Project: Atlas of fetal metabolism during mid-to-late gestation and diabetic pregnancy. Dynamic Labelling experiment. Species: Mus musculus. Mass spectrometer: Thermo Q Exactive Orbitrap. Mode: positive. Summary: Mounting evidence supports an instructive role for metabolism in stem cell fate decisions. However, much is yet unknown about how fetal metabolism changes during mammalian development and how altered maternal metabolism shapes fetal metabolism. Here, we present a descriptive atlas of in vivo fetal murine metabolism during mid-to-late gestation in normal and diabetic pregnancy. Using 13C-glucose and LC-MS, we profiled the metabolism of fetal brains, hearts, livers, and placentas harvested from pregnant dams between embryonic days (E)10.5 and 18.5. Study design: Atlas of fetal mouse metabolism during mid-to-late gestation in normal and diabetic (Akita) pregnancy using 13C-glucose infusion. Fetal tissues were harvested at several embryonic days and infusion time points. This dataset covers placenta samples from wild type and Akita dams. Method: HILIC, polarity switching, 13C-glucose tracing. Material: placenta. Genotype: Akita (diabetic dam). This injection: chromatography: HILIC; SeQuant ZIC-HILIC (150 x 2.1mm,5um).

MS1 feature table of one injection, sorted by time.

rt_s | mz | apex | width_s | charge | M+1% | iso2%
557 | 375.113 | 1.4e4 | 14 | - | - | -
557 | 681.640 | 1.2e4 | 17 | - | - | -
557 | 679.637 | 9.7e3 | 21 | - | - | -
557 | 679.494 | 9.1e3 | 24 | - | - | -
557 | 246.921 | 3.9e3 | 35 | - | - | -
561 | 291.154 | 8.2e4 | 14 | - | - | -
561 | 529.983 | 6.8e4 | 17 | - | - | -
561 | 681.209 | 5.7e4 | 21 | - | - | -
561 | 681.066 | 4.8e4 | 24 | - | - | -
561 | 596.059 | 4.5e4 | 17 | - | - | -
561 | 681.352 | 3.4e4 | 24 | - | - | -
561 | 595.933 | 3.2e4 | 17 | 2 | 43 | -
561 | 680.923 | 3.1e4 | 28 | - | - | -
561 | 551.964 | 2.9e4 | 14 | - | - | -
561 | 596.184 | 2.9e4 | 21 | - | - | -
561 | 299.084 | 2.5e4 | 14 | - | - | -
561 | 520.251 | 2.2e4 | 14 | - | - | -
561 | 953.291 | 2.1e4 | 21 | - | - | -
561 | 953.092 | 2.0e4 | 31 | - | - | -
561 | 794.243 | 1.9e4 | 21 | 3 | 166 | -
561 | 952.891 | 1.6e4 | 24 | - | - | -
561 | 295.149 | 1.5e4 | 24 | - | - | -
561 | 595.808 | 1.3e4 | 14 | - | - | -
561 | 594.683 | 1.1e4 | 28 | - | - | -
561 | 448.971 | 1.1e4 | 14 | - | - | -
561 | 573.946 | 1.1e4 | 14 | - | - | -
561 | 333.057 | 1.0e4 | 24 | - | - | -
561 | 952.688 | 8.9e3 | 28 | 1 | 85 | -
561 | 143.117 | 7.3e3 | 34 | - | - | -
561 | 794.073 | 6.4e3 | 21 | - | - | -
561 | 189.123 | 6.1e3 | 17 | - | - | -
564 | 176.037 | 4.9e4 | 18 | - | - | -
564 | 262.138 | 3.4e4 | 14 | - | - | -
564 | 186.911 | 2.9e4 | 58 | - | - | -
564 | 593.056 | 2.4e4 | 18 | - | - | -
564 | 592.806 | 1.9e4 | 18 | - | - | -
564 | 234.917 | 1.9e4 | 38 | - | - | -
564 | 677.634 | 1.5e4 | 14 | - | - | -
564 | 594.557 | 1.3e4 | 24 | - | - | -
564 | 596.559 | 1.0e4 | 14 | - | - | -
564 | 158.027 | 9.7e3 | 14 | - | - | -
564 | 331.146 | 9.0e3 | 14 | - | - | -
564 | 621.943 | 7.5e3 | 17 | - | - | -
564 | 594.432 | 7.0e3 | 31 | - | - | -
564 | 948.084 | 6.7e3 | 21 | - | - | -
564 | 266.896 | 5.8e3 | 28 | - | - | -
564 | 765.201 | 5.2e3 | 14 | - | - | -
564 | 204.922 | 4.3e3 | 31 | - | - | -
564 | 245.149 | 3.5e3 | 31 | - | - | -
567 | 192.050 | 4.5e4 | 17 | - | - | -
567 | 290.145 | 4.0e4 | 18 | - | - | -
567 | 711.189 | 2.7e4 | 24 | 1 | 29 | -
567 | 592.931 | 2.1e4 | 21 | - | - | -
567 | 566.047 | 1.5e4 | 21 | - | - | -
567 | 274.013 | 1.5e4 | 14 | - | - | -
567 | 593.182 | 1.4e4 | 14 | - | - | -
567 | 677.491 | 1.2e4 | 14 | - | - | -
567 | 263.086 | 1.2e4 | 14 | - | - | -
567 | 677.349 | 1.1e4 | 14 | - | - | -
567 | 666.242 | 1.1e4 | 21 | - | - | -
567 | 216.066 | 9.1e3 | 142 | - | - | -
567 | 795.172 | 8.9e3 | 17 | - | - | -
567 | 174.039 | 8.3e3 | 14 | - | - | -
567 | 790.238 | 8.0e3 | 14 | 3 | 102 | -
567 | 679.207 | 7.7e3 | 28 | - | - | -
567 | 335.156 | 5.3e3 | 132 | - | - | -
567 | 166.974 | 5.3e3 | 35 | - | - | -
567 | 156.042 | 4.8e3 | 78 | - | - | -
567 | 406.201 | 4.4e3 | 61 | - | - | -
567 | 160.966 | 4.4e3 | 35 | - | - | -
567 | 264.888 | 4.3e3 | 21 | - | - | -
567 | 119.039 | 3.7e3 | 31 | - | - | -
571 | 325.111 | 8.1e4 | 28 | - | - | -
571 | 621.316 | 8.0e4 | 17 | - | - | -
571 | 621.441 | 7.2e4 | 17 | - | - | -
571 | 621.567 | 5.9e4 | 17 | - | - | -
571 | 710.361 | 5.7e4 | 17 | - | - | -
571 | 827.918 | 5.5e4 | 21 | 3 | 144 | -
571 | 621.190 | 5.3e4 | 17 | 2 | 68 | -
571 | 487.163 | 5.1e4 | 21 | 1 | 19 | -
571 | 649.216 | 5.1e4 | 21 | 1 | 24 | -
571 | 828.421 | 4.7e4 | 21 | - | - | -
571 | 993.504 | 4.7e4 | 17 | - | - | -
571 | 993.703 | 4.6e4 | 17 | - | - | -
571 | 709.645 | 4.3e4 | 21 | 1 | 39 | -
571 | 710.504 | 3.6e4 | 17 | - | - | -
571 | 993.904 | 3.6e4 | 17 | - | - | -
571 | 993.303 | 3.4e4 | 17 | 1 | 30 | -
571 | 900.295 | 3.3e4 | 17 | 1 | 43 | -
571 | 209.068 | 2.8e4 | 28 | - | - | -
571 | 827.751 | 2.7e4 | 14 | 1 | 69 | -
571 | 85.029 | 2.5e4 | 28 | - | - | -
571 | 445.163 | 2.5e4 | 44 | - | - | -
571 | 621.817 | 2.3e4 | 17 | - | - | -
571 | 705.181 | 2.1e4 | 21 | - | - | -
571 | 342.138 | 2.0e4 | 21 | - | - | -
571 | 809.166 | 2.0e4 | 24 | - | - | -
571 | 621.066 | 1.9e4 | 21 | - | - | -
571 | 993.102 | 1.8e4 | 17 | - | - | -
571 | 76.578 | 1.7e4 | 17 | - | - | -
571 | 144.993 | 1.6e4 | 129 | - | - | -
571 | 565.922 | 1.2e4 | 31 | - | - | -
571 | 831.915 | 1.1e4 | 14 | - | - | -
571 | 242.906 | 1.1e4 | 58 | - | - | -
571 | 274.909 | 1.0e4 | 28 | - | - | -
571 | 679.351 | 9.9e3 | 38 | - | - | -
571 | 76.027 | 9.8e3 | 17 | - | - | -
571 | 679.064 | 9.4e3 | 24 | - | - | -
571 | 646.625 | 8.6e3 | 27 | - | - | -
571 | 831.148 | 7.9e3 | 17 | - | - | -
571 | 832.083 | 7.6e3 | 24 | - | - | -
571 | 504.190 | 7.2e3 | 18 | - | - | -
571 | 773.190 | 6.9e3 | 17 | - | - | -
571 | 566.173 | 6.7e3 | 21 | - | - | -
571 | 122.060 | 4.9e3 | 38 | - | - | -
571 | 505.174 | 4.4e3 | 17 | - | - | -
575 | 828.086 | 7.0e4 | 17 | - | - | -
575 | 123.055 | 6.7e4 | 27 | - | - | -
575 | 744.079 | 5.3e4 | 14 | 1 | 22 | -
575 | 892.287 | 4.0e4 | 34 | - | - | -
575 | 304.160 | 3.8e4 | 14 | - | - | -
575 | 126.022 | 2.9e4 | 21 | - | - | -
575 | 994.104 | 2.5e4 | 17 | - | - | -
575 | 146.117 | 2.2e4 | 27 | - | - | -
575 | 831.750 | 1.2e4 | 14 | - | - | -
575 | 202.068 | 7.1e3 | 35 | - | - | -
578 | 112.108 | 1.5e4 | 34 | - | - | -
578 | 226.904 | 1.3e4 | 51 | - | - | -
578 | 646.766 | 6.0e3 | 14 | - | - | -
581 | 230.963 | 5.2e4 | 14 | - | - | -
581 | 98.984 | 4.5e4 | 24 | - | - | -
581 | 221.149 | 3.3e4 | 17 | - | - | -
581 | 404.024 | 3.2e4 | 17 | - | - | -
581 | 252.945 | 2.5e4 | 17 | - | - | -
581 | 305.097 | 1.4e4 | 14 | - | - | -
585 | 260.196 | 4.5e4 | 17 | - | - | -
585 | 327.078 | 4.2e4 | 10 | - | - | -
585 | 238.037 | 1.9e4 | 14 | - | - | -
585 | 161.128 | 1.0e4 | 30 | - | - | -
585 | 330.072 | 7.0e3 | 85 | - | - | -
585 | 234.088 | 6.8e3 | 47 | - | - | -
585 | 114.128 | 4.8e3 | 101 | - | - | -
585 | 186.076 | 4.5e3 | 50 | - | - | -
585 | 310.309 | 4.0e3 | 153 | - | - | -
588 | 308.090 | 6.1e4 | 23 | 1 | 20 | -
588 | 444.030 | 5.8e4 | 17 | - | - | -
588 | 667.080 | 4.0e4 | 13 | - | - | -
588 | 190.049 | 3.8e4 | 956 | - | - | -
588 | 590.088 | 2.8e4 | 17 | - | - | -
588 | 190.107 | 2.8e4 | 169 | - | - | -
588 | 262.050 | 2.7e4 | 20 | - | - | -
588 | 142.086 | 2.4e4 | 95 | - | - | -
588 | 126.091 | 2.1e4 | 71 | - | - | -
588 | 248.076 | 2.0e4 | 13 | - | - | -
588 | 893.289 | 1.5e4 | 27 | - | - | -
588 | 172.096 | 1.1e4 | 198 | - | - | -
588 | 153.102 | 9.1e3 | 23 | - | - | -
588 | 466.012 | 7.9e3 | 13 | - | - | -
588 | 870.305 | 7.7e3 | 41 | - | - | -
588 | 112.076 | 7.4e3 | 71 | - | - | -
588 | 689.062 | 7.3e3 | 13 | - | - | -
588 | 339.344 | 6.8e3 | 199 | - | - | -
588 | 228.122 | 6.7e3 | 111 | - | - | -
588 | 220.181 | 5.8e3 | 146 | - | - | -
588 | 113.118 | 5.8e3 | 40 | - | - | -
588 | 215.163 | 5.7e3 | 189 | - | - | -
588 | 166.107 | 5.3e3 | 794 | - | - | -
588 | 646.911 | 5.2e3 | 20 | - | - | -
588 | 168.065 | 4.9e3 | 54 | - | - | -
588 | 401.246 | 4.3e3 | 82 | - | - | -
588 | 185.153 | 4.1e3 | 27 | - | - | -
588 | 206.089 | 4.1e3 | 265 | - | - | -
591 | 315.078 | 7.8e4 | 20 | 1 | 15 | -
591 | 484.115 | 7.8e4 | 13 | - | - | -
591 | 276.195 | 7.2e4 | 831 | 1 | 20 | -
591 | 130.050 | 7.0e4 | 20 | - | - | -
591 | 755.087 | 6.8e4 | 13 | 1 | 20 | -
591 | 711.124 | 5.5e4 | 13 | - | - | -
591 | 679.102 | 5.3e4 | 17 | - | - | -
591 | 733.106 | 5.2e4 | 13 | 1 | 35 | -
591 | 651.113 | 5.1e4 | 13 | - | - | -
591 | 277.102 | 5.1e4 | 13 | - | - | -
591 | 213.094 | 4.9e4 | 23 | - | - | -
591 | 70.570 | 4.6e4 | 13 | - | - | -
591 | 313.063 | 4.2e4 | 17 | - | - | -
591 | 259.092 | 4.0e4 | 13 | - | - | -
591 | 159.112 | 2.3e4 | 27 | - | - | -
591 | 777.069 | 2.3e4 | 13 | - | - | -
591 | 134.044 | 2.1e4 | 17 | - | - | -
591 | 168.068 | 1.9e4 | 224 | - | - | -
591 | 484.275 | 1.8e4 | 13 | - | - | -
591 | 154.086 | 1.7e4 | 23 | - | - | -
591 | 293.097 | 1.6e4 | 13 | - | - | -
591 | 721.218 | 1.2e4 | 13 | - | - | -
591 | 701.084 | 1.1e4 | 20 | - | - | -
591 | 158.081 | 1.0e4 | 163 | - | - | -
591 | 147.080 | 9.7e3 | 101 | - | - | -
591 | 799.052 | 9.4e3 | 13 | - | - | -
591 | 139.123 | 7.4e3 | 240 | - | - | -
591 | 119.085 | 7.2e3 | 30 | - | - | -
591 | 242.157 | 6.6e3 | 30 | - | - | -
591 | 176.128 | 6.6e3 | 17 | - | - | -
591 | 226.107 | 6.2e3 | 34 | - | - | -
591 | 234.133 | 6.1e3 | 139 | - | - | -
591 | 238.179 | 5.1e3 | 234 | - | - | -
591 | 125.059 | 4.8e3 | 245 | - | - | -
591 | 152.070 | 4.2e3 | 61 | - | - | -
591 | 157.122 | 4.0e3 | 37 | - | - | -
595 | 556.136 | 8.5e4 | 13 | - | - | -
595 | 846.305 | 8.1e4 | 23 | 1 | 35 | 10
595 | 142.938 | 6.9e4 | 23 | - | - | -
595 | 829.278 | 5.2e4 | 23 | 1 | 39 | 12
595 | 258.109 | 4.7e4 | 13 | - | - | -
595 | 400.144 | 3.9e4 | 13 | - | - | -
595 | 278.572 | 2.9e4 | 10 | - | - | -
595 | 262.887 | 2.7e4 | 17 | - | - | -
595 | 279.092 | 2.2e4 | 720 | - | - | -
595 | 284.869 | 1.8e4 | 17 | - | - | -
595 | 228.195 | 1.6e4 | 697 | - | - | -
595 | 230.095 | 1.5e4 | 20 | - | - | -
595 | 578.118 | 1.3e4 | 13 | - | - | -
595 | 875.036 | 1.2e4 | 13 | - | - | -
595 | 354.025 | 1.0e4 | 17 | - | - | -
595 | 423.181 | 8.2e3 | 118 | - | - | -
595 | 226.179 | 7.2e3 | 315 | - | - | -
595 | 140.107 | 6.0e3 | 75 | - | - | -
595 | 277.094 | 5.8e3 | 68 | - | - | -
595 | 108.081 | 5.4e3 | 807 | - | - | -
595 | 225.123 | 4.0e3 | 75 | - | - | -
595 | 191.163 | 3.5e3 | 54 | - | - | -
598 | 851.261 | 7.6e4 | 23 | 1 | 36 | -
598 | 263.086 | 3.9e4 | 13 | - | - | -
598 | 245.076 | 2.8e4 | 13 | - | - | -
598 | 204.912 | 2.7e4 | 23 | - | - | -
598 | 654.058 | 2.2e4 | 13 | - | - | -
598 | 811.268 | 1.1e4 | 23 | - | - | -
598 | 971.210 | 1.0e4 | 20 | - | - | -
598 | 285.068 | 1.0e4 | 17 | - | - | -
598 | 180.894 | 9.4e3 | 20 | - | - | -
598 | 284.878 | 9.4e3 | 20 | - | - | -
601 | 355.017 | 5.9e4 | 17 | - | - | -
601 | 130.122 | 7.5e3 | 33 | - | - | -
605 | 249.071 | 9.7e3 | 13 | - | - | -
605 | 207.971 | 7.5e3 | 41 | - | - | -
605 | 271.052 | 6.3e3 | 13 | - | - | -
605 | 262.906 | 4.8e3 | 37 | - | - | -
605 | 292.875 | 3.2e3 | 17 | - | - | -
608 | 142.948 | 4.9e4 | 164 | - | - | -
608 | 186.911 | 3.2e4 | 41 | - | - | -
608 | 226.904 | 1.8e4 | 41 | - | - | -
608 | 220.924 | 1.7e4 | 181 | - | - | -
608 | 227.115 | 1.6e4 | 20 | - | - | -
608 | 124.937 | 8.4e3 | 34 | - | - | -
608 | 202.885 | 4.4e3 | 34 | - | - | -
608 | 246.921 | 4.1e3 | 41 | - | - | -
608 | 332.867 | 3.8e3 | 31 | - | - | -
611 | 164.930 | 7.1e4 | 44 | - | - | -
611 | 338.029 | 5.7e4 | 17 | - | - | -
611 | 112.109 | 1.4e4 | 13 | - | - | -
611 | 360.011 | 1.4e4 | 17 | - | - | -
611 | 168.989 | 9.2e3 | 14 | - | - | -
611 | 775.209 | 8.0e3 | 14 | - | - | -
611 | 180.903 | 6.8e3 | 37 | - | - | -
611 | 266.896 | 6.6e3 | 34 | - | - | -
611 | 284.888 | 5.0e3 | 31 | - | - | -
615 | 259.020 | 1.1e4 | 17 | - | - | -
615 | 354.034 | 8.7e3 | 34 | - | - | -
615 | 204.032 | 5.9e3 | 14 | - | - | -
615 | 376.016 | 3.4e3 | 31 | - | - | -
615 | 256.058 | 3.2e3 | 24 | - | - | -
618 | 627.198 | 1.1e4 | 14 | - | - | -
618 | 991.329 | 5.1e3 | 21 | - | - | -
618 | 234.066 | 4.6e3 | 41 | - | - | -
618 | 80.025 | 3.1e3 | 51 | - | - | -
618 | 218.948 | 3.0e3 | 24 | - | - | -
622 | 193.094 | 8.5e4 | 74 | - | - | -
622 | 628.064 | 6.1e4 | 17 | - | - | -
622 | 188.115 | 4.0e4 | 14 | - | - | -
622 | 650.045 | 3.9e4 | 17 | - | - | -
622 | 466.011 | 3.0e4 | 14 | - | - | -
622 | 375.222 | 2.5e4 | 17 | - | - | -
622 | 209.068 | 2.1e4 | 78 | - | - | -
622 | 672.027 | 1.8e4 | 17 | - | - | -
622 | 152.056 | 1.4e4 | 17 | - | - | -
622 | 487.993 | 1.3e4 | 17 | - | - | -
622 | 160.966 | 4.7e3 | 41 | - | - | -
622 | 185.117 | 3.9e3 | 41 | - | - | -
622 | 232.040 | 3.5e3 | 41 | - | - | -
622 | 112.119 | 3.5e3 | 27 | - | - | -
622 | 138.066 | 2.8e3 | 21 | - | - | -
625 | 484.974 | 7.6e4 | 14 | - | - | -
625 | 506.956 | 2.5e4 | 14 | - | - | -
625 | 102.128 | 2.0e4 | 34 | - | - | -
625 | 502.000 | 1.7e4 | 14 | - | - | -
625 | 528.937 | 1.4e4 | 14 | - | - | -
625 | 292.981 | 1.4e4 | 14 | - | - | -
625 | 550.919 | 8.2e3 | 14 | - | - | -
625 | 314.963 | 7.8e3 | 14 | - | - | -
625 | 204.922 | 4.3e3 | 31 | - | - | -
625 | 215.076 | 3.7e3 | 48 | - | - | -
625 | 278.902 | 3.3e3 | 28 | - | - | -
625 | 129.091 | 3.1e3 | 27 | - | - | -
625 | 446.166 | 3.1e3 | 27 | - | - | -
625 | 186.185 | 3.1e3 | 24 | - | - | -
625 | 125.082 | 3.1e3 | 27 | - | - | -
625 | 158.165 | 2.8e3 | 24 | - | - | -
625 | 103.087 | 2.7e3 | 34 | - | - | -
625 | 177.127 | 2.3e3 | 34 | - | - | -
628 | 354.209 | 3.0e3 | 24 | - | - | -
628 | 245.149 | 2.8e3 | 78 | - | - | -
628 | 212.164 | 2.8e3 | 17 | - | - | -
628 | 175.118 | 2.7e3 | 27 | - | - | -
632 | 112.108 | 1.3e4 | 78 | - | - | -
632 | 133.101 | 3.8e3 | 238 | - | - | -
632 | 96.045 | 2.8e3 | 28 | - | - | -
636 | 537.096 | 4.1e4 | 17 | 2 | 35 | -
636 | 548.088 | 1.1e4 | 14 | - | - | -
636 | 328.056 | 9.2e3 | 14 | - | - | -
636 | 173.103 | 4.1e3 | 17 | - | - | -
639 | 258.979 | 7.8e4 | 17 | 1 | 5 | -
639 | 205.129 | 6.8e4 | 14 | - | - | -
639 | 280.961 | 3.2e4 | 20 | - | - | -
639 | 230.989 | 2.3e4 | 14 | - | - | -
639 | 154.969 | 2.1e4 | 17 | - | - | -
639 | 210.060 | 1.9e4 | 17 | - | - | -
639 | 483.989 | 1.7e4 | 14 | - | - | -
639 | 252.971 | 1.7e4 | 17 | - | - | -
639 | 315.078 | 1.5e4 | 20 | - | - | -
639 | 356.955 | 1.3e4 | 14 | - | - | -
639 | 320.953 | 1.3e4 | 17 | - | - | -
639 | 147.028 | 1.2e4 | 14 | - | - | -
639 | 448.084 | 1.0e4 | 14 | - | - | -
639 | 243.025 | 9.1e3 | 20 | - | - | -
639 | 378.937 | 8.9e3 | 14 | - | - | -
639 | 193.034 | 7.5e3 | 14 | - | - | -
639 | 386.924 | 6.9e3 | 14 | - | - | -
639 | 583.335 | 3.7e3 | 14 | - | - | -
639 | 235.074 | 2.8e3 | 34 | - | - | -
639 | 113.096 | 2.6e3 | 64 | - | - | -
642 | 344.226 | 3.1e3 | 48 | - | - | -
642 | 153.065 | 3.0e3 | 51 | - | - | -
646 | 126.102 | 8.3e4 | 20 | - | - | -
646 | 118.091 | 7.0e4 | 13 | - | - | -
646 | 109.076 | 4.9e4 | 23 | - | - | -
646 | 120.065 | 4.4e4 | 13 | - | - | -
646 | 90.055 | 4.2e4 | 13 | - | - | -
646 | 84.045 | 2.4e4 | 13 | - | - | -
646 | 127.039 | 1.9e4 | 20 | - | - | -
646 | 146.165 | 1.5e4 | 838 | - | - | -
646 | 122.081 | 1.5e4 | 892 | - | - | -
646 | 147.112 | 1.2e4 | 30 | - | - | -
646 | 101.071 | 1.1e4 | 13 | - | - | -
646 | 462.144 | 9.6e3 | 410 | - | - | -
646 | 225.015 | 9.4e3 | 13 | - | - | -
646 | 194.097 | 8.6e3 | 64 | - | - | -
646 | 137.065 | 6.7e3 | 27 | - | - | -
646 | 124.075 | 6.2e3 | 242 | - | - | -
646 | 283.174 | 4.9e3 | 129 | - | - | -
646 | 169.133 | 4.8e3 | 217 | - | - | -
646 | 170.128 | 4.3e3 | 27 | - | - | -
646 | 97.076 | 4.2e3 | 41 | - | - | -
646 | 193.158 | 3.9e3 | 208 | - | - | -
646 | 97.040 | 3.9e3 | 51 | - | - | -
646 | 87.044 | 3.8e3 | 379 | - | - | -
646 | 452.319 | 3.5e3 | 61 | - | - | -
646 | 212.061 | 3.5e3 | 38 | - | - | -
646 | 129.102 | 3.5e3 | 41 | - | - | -
646 | 171.100 | 3.4e3 | 177 | - | - | -
649 | 341.002 | 6.9e4 | 17 | - | - | -
649 | 384.965 | 5.9e4 | 16 | - | - | -
649 | 371.603 | 4.4e4 | 13 | - | - | -
649 | 406.947 | 3.9e4 | 16 | - | - | -
649 | 742.198 | 2.5e4 | 13 | - | - | -
649 | 328.074 | 2.4e4 | 13 | - | - | -
649 | 306.092 | 1.3e4 | 13 | - | - | -
649 | 263.086 | 1.1e4 | 13 | - | - | -
649 | 440.961 | 1.0e4 | 13 | - | - | -
649 | 428.929 | 9.2e3 | 20 | - | - | -
649 | 119.085 | 7.5e3 | 79 | - | - | -
649 | 484.924 | 7.3e3 | 16 | - | - | -
649 | 366.955 | 7.2e3 | 16 | - | - | -
649 | 307.082 | 4.8e3 | 13 | - | - | -
649 | 131.081 | 3.8e3 | 178 | - | - | -
652 | 266.965 | 3.0e4 | 27 | - | - | -
652 | 310.929 | 6.5e3 | 27 | - | - | -
652 | 186.160 | 6.3e3 | 37 | - | - | -
652 | 168.989 | 5.8e3 | 20 | - | - | -
652 | 617.103 | 5.7e3 | 20 | - | - | -
652 | 212.077 | 5.2e3 | 69 | - | - | -
652 | 187.107 | 3.7e3 | 165 | - | - | -
652 | 110.105 | 3.6e3 | 113 | - | - | -
652 | 188.128 | 3.3e3 | 117 | - | - | -
652 | 133.086 | 3.1e3 | 163 | - | - | -
655 | 280.262 | 1.6e4 | 41 | - | - | -
655 | 284.293 | 6.3e3 | 44 | - | - | -
659 | 119.083 | 7.0e4 | 17 | - | - | -
659 | 169.985 | 4.6e4 | 10 | - | - | -
659 | 138.055 | 4.1e4 | 14 | - | - | -
659 | 203.052 | 2.5e4 | 14 | - | - | -
659 | 112.051 | 2.2e4 | 14 | - | - | -
